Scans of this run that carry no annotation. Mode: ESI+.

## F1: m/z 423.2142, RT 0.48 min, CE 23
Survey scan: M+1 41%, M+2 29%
# M/Z;RelativeIntensity (%)
423.2137;100.00
86.0154;5.27
394.3695;4.61
276.2845;4.43
119.8756;4.33
355.7809;4.32

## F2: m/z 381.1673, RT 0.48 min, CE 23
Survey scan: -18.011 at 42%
# M/Z;RelativeIntensity (%)
381.1672;100.00
169.1624;4.95
127.0987;4.90
246.2806;4.77
173.9164;4.64
110.1261;4.54

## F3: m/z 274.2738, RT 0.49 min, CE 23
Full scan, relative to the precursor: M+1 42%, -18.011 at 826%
# M/Z;RelativeIntensity (%)
274.2738;100.00
202.0893;8.87
228.9633;7.02
193.9160;4.57
188.8239;4.46
219.9657;4.42

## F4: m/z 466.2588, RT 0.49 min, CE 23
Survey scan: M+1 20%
# M/Z;RelativeIntensity (%)
88.9781;100.00
71.0618;59.67
70.0950;50.54
358.2603;45.53
137.8433;43.21
132.8990;41.65
197.0217;41.43

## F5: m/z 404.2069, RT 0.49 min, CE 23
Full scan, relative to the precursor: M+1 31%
# M/Z;RelativeIntensity (%)
202.0781;100.00
88.9784;22.25
166.8018;20.14
233.1641;19.76
310.9482;19.41
180.9438;18.29
77.0220;18.10

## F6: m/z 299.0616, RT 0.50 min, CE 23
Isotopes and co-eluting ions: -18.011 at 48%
# M/Z;RelativeIntensity (%)
202.0782;100.00
299.0631;26.68
225.1271;19.84
133.9449;14.78
67.9881;14.21
203.0829;14.16
171.1570;14.09
164.0150;13.99
241.2854;13.09
281.0518;13.05

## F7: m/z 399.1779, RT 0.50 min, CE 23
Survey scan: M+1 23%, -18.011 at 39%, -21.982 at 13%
# M/Z;RelativeIntensity (%)
202.0783;100.00
228.9633;78.52
203.0825;25.66
298.8305;24.06
107.8432;21.94
122.9416;21.39
104.0052;19.65
121.1199;17.64

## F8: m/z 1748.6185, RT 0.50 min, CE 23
# M/Z;RelativeIntensity (%)
202.0781;100.00
203.0821;30.35
992.5414;29.08
163.9485;28.83
202.3166;26.51
521.1599;26.46
216.0275;26.42
211.8724;25.27
407.8159;25.07
312.5934;24.41

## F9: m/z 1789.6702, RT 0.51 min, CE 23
# M/Z;RelativeIntensity (%)
202.0777;100.00
861.6310;17.25
662.9861;16.70

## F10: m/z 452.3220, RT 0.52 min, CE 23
# M/Z;RelativeIntensity (%)
202.0773;100.00
228.9666;39.72
88.9785;28.64
280.0226;19.32
89.1028;18.73
74.0106;18.40
215.1403;17.03

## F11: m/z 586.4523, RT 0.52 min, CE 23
# M/Z;RelativeIntensity (%)
202.0777;100.00
70.9717;19.71
81.0927;17.82
409.0407;17.10
257.9074;16.39
325.9686;16.22
142.0704;15.88
117.8520;15.87
142.0928;15.09
165.0860;15.09

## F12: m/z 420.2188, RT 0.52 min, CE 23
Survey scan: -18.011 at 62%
# M/Z;RelativeIntensity (%)
202.0776;100.00
66.3448;20.62
132.9533;19.43
156.2291;18.74
76.8136;17.99
72.7843;16.74
151.8379;16.71
86.7864;16.36
172.7082;15.88
71.6682;15.81

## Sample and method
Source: Homo sapiens
MS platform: Thermo Orbitrap Exploris 240
Sample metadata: time: 24 hours post infection; treatment: mock infection; strain: HFF-hTERT fibroblasts; material: cultured fibroblast cells; chromatography: Reversed phase; Phenomenex Kinetex C18 (100 x 2.1mm,2.6um); infection status: Uninfected
Project: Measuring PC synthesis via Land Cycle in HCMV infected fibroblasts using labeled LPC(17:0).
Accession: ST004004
